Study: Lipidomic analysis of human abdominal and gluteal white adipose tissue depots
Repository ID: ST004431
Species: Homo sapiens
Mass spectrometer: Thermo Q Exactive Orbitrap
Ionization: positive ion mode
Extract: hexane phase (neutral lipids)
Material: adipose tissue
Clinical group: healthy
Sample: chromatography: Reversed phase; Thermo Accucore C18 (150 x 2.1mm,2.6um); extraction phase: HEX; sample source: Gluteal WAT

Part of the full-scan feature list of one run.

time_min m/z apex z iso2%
0.28 307.857 3.4e4 - -
0.41 391.830 3.6e4 - -
0.41 358.151 3.4e4 - -
0.41 836.737 3.2e4 - -
0.41 515.834 2.7e4 - -
0.46 358.259 3.3e4 - -
0.46 351.254 3.0e4 - -
0.46 671.566 3.0e4 - -
0.46 499.846 2.6e4 - -
0.50 667.480 3.8e4 - -
0.50 373.276 3.3e4 - -
0.54 267.160 3.5e4 - -
0.54 689.493 3.3e4 - -
0.54 374.254 3.0e4 - -
0.54 396.368 2.9e4 - -
0.59 711.598 3.6e4 - -
0.59 797.743 3.3e4 - -
0.63 266.173 3.3e4 - -
0.72 637.261 1.3e5 - -
0.72 593.378 1.1e5 - -
0.77 520.334 9.2e5 - -
0.77 316.212 7.5e5 - -
0.77 564.360 4.8e5 - -
0.77 430.915 4.1e5 - -
0.77 362.927 3.6e5 - -
0.77 608.386 2.8e5 - -
0.77 652.413 1.7e5 - -
0.77 272.186 1.5e5 - -
0.77 379.917 1.2e5 - -
0.77 482.856 8.7e4 - -
0.81 430.266 4.0e5 - -
0.81 284.188 3.8e5 - -
0.81 424.898 2.6e5 - -
0.81 328.214 2.4e5 - -
0.81 492.885 1.6e5 - -
0.81 330.228 1.3e5 - -
0.81 300.896 1.2e5 - -
0.85 342.213 1.3e6 - -
0.85 298.187 1.1e6 - -
0.85 386.239 9.6e5 - -
0.85 328.233 6.3e5 - -
0.85 273.168 4.4e5 - -
0.85 261.222 3.9e5 - -
0.85 298.223 3.3e5 - -
0.85 300.278 3.1e5 - -
0.85 372.260 2.5e5 - -
0.85 269.137 2.1e5 - -
0.85 286.202 1.3e5 - -
0.85 287.148 1.1e5 - -
0.90 268.212 9.2e5 - -
0.90 299.111 5.3e5 - -
0.90 255.158 4.2e5 - -
0.90 309.228 3.3e5 - -
0.90 322.187 2.3e5 - -
0.90 293.196 2.1e5 - -
0.90 279.181 7.6e4 - -
0.90 315.180 6.7e4 - -
0.95 330.192 9.2e4 - -
0.99 262.129 9.6e5 - -
0.99 474.307 2.7e5 - -
0.99 395.365 2.5e5 - -
0.99 451.231 2.5e5 - -
0.99 860.596 2.2e5 1 -
0.99 299.184 2.1e5 - -
0.99 251.165 1.1e5 - -
0.99 313.201 8.3e4 - -
0.99 309.169 7.6e4 - -
0.99 341.233 6.9e4 - -
0.99 447.280 6.9e4 - -
0.99 255.945 6.7e4 - -
0.99 400.182 6.5e4 - -
0.99 255.123 5.9e4 - -
0.99 623.956 5.8e4 - -
1.03 304.300 9.9e5 1 -
1.03 685.494 9.8e5 1 -
1.03 772.543 9.8e5 1 -
1.03 376.307 8.1e5 1 -
1.03 357.148 8.0e5 - -
1.03 371.163 5.5e5 1 -
1.03 816.569 5.4e5 1 -
1.03 326.197 4.5e5 - -
1.03 343.296 4.2e5 - -
1.03 311.186 4.0e5 - -
1.03 460.271 3.6e5 - -
1.03 341.196 3.5e5 - -
1.03 354.228 3.4e5 - -
1.03 371.327 3.1e5 - -
1.03 319.285 3.0e5 - -
1.03 356.244 2.8e5 - -
1.03 271.189 2.6e5 - -
1.03 288.254 2.6e5 - -
1.03 295.191 2.3e5 - -
1.03 343.132 2.2e5 - -
1.03 267.123 2.2e5 - -
1.03 460.294 2.1e5 - -
1.03 285.134 2.1e5 - -
1.03 392.265 2.1e5 - -
1.03 682.364 2.0e5 - -
1.03 265.181 2.0e5 - -
1.03 337.201 1.9e5 - -
1.03 385.179 1.8e5 - -
1.03 504.321 1.8e5 - -
1.03 382.259 1.7e5 - -
1.03 404.338 1.7e5 - -
1.03 362.290 1.6e5 - -
1.03 548.347 1.5e5 - -
1.03 336.311 1.5e5 - -
1.03 340.212 1.5e5 - -
1.03 255.196 1.4e5 - -
1.03 332.280 1.4e5 - -
1.03 341.269 1.3e5 - -
1.03 344.244 1.3e5 - -
1.03 358.296 1.1e5 - -
1.03 270.316 1.1e5 - -
1.03 302.233 1.1e5 - -
1.03 358.260 1.0e5 - -
1.03 400.270 9.9e4 - -
1.03 342.301 9.1e4 - -
1.03 297.170 8.8e4 - -
1.03 279.196 8.5e4 - -
1.03 356.389 8.3e4 - -
1.03 386.255 8.0e4 - -
1.03 362.254 7.5e4 - -
1.03 370.223 7.3e4 - -
1.03 388.270 7.1e4 - -
1.03 360.239 6.7e4 - -
1.03 469.394 6.5e4 - -
1.03 342.264 6.4e4 - -
1.03 281.139 6.3e4 - -
1.03 316.249 6.3e4 - -
1.03 388.306 5.6e4 - -
1.03 545.462 5.3e4 - -
1.03 284.223 5.0e4 - -
1.08 284.332 1.1e6 1 -
1.08 330.337 3.4e5 - -
1.08 318.192 1.2e5 - -
1.08 402.359 7.7e4 - -
1.08 645.969 6.1e4 - -
1.17 298.202 6.5e5 - -
1.17 310.202 4.7e5 - -
1.17 293.175 2.1e5 - -
1.17 326.233 2.0e5 - -
1.17 338.233 1.9e5 - -
1.17 269.175 1.4e5 - -
1.17 372.239 8.2e4 - -
1.17 274.202 7.4e4 - -
1.17 286.202 6.1e4 - -
1.17 419.249 3.3e4 - -
1.22 328.134 2.5e5 - -
1.22 342.228 2.4e5 - -
1.22 370.259 1.0e5 - -
1.22 314.233 8.8e4 - -
1.22 307.248 5.2e4 - -
1.22 374.255 4.2e4 - -
1.26 326.824 3.2e4 - -
1.31 283.191 5.1e5 1 -
1.31 290.270 4.3e5 - -
1.31 325.202 2.2e5 - -
1.31 300.217 1.9e5 - -
1.31 253.180 1.1e5 - -
1.31 284.850 8.4e4 - -
1.31 268.865 6.4e4 - -
1.31 262.926 3.9e4 - -
1.31 369.828 3.7e4 - -
1.35 323.222 3.9e5 - -
1.35 356.244 3.2e5 - -
1.35 444.348 1.8e5 - -
1.35 299.176 9.9e4 - -
1.35 323.185 8.6e4 - -
1.39 348.239 1.3e6 - -
1.39 341.137 7.0e5 - -
1.39 309.207 3.8e5 1 -
1.39 316.155 1.0e5 - -
1.39 334.223 9.7e4 - -
1.39 408.852 6.1e4 - -
1.44 642.471 1.0e5 - -
1.44 267.918 8.0e4 - -
1.44 368.823 6.9e4 - -
1.44 286.949 6.1e4 - -
1.44 624.945 4.7e4 - -
1.44 544.387 4.4e4 - -
1.44 503.415 3.9e4 - -
1.44 344.280 3.7e4 - -
1.44 353.843 3.7e4 - -
1.44 352.838 3.6e4 - -
1.48 337.238 4.1e5 - -
1.48 281.175 3.8e5 - -
1.48 336.254 3.3e5 - -
1.48 262.888 1.4e5 - -
1.48 384.275 1.3e5 - -
1.48 263.165 1.0e5 - -
1.48 281.212 8.9e4 - -
1.48 637.565 7.9e4 - -
1.48 918.812 6.7e4 - -
1.48 371.280 6.6e4 - -
1.48 306.243 6.1e4 - -
1.48 336.852 5.7e4 - -
1.48 818.725 5.1e4 - -
1.48 866.780 4.7e4 - -
1.48 711.597 4.4e4 - -
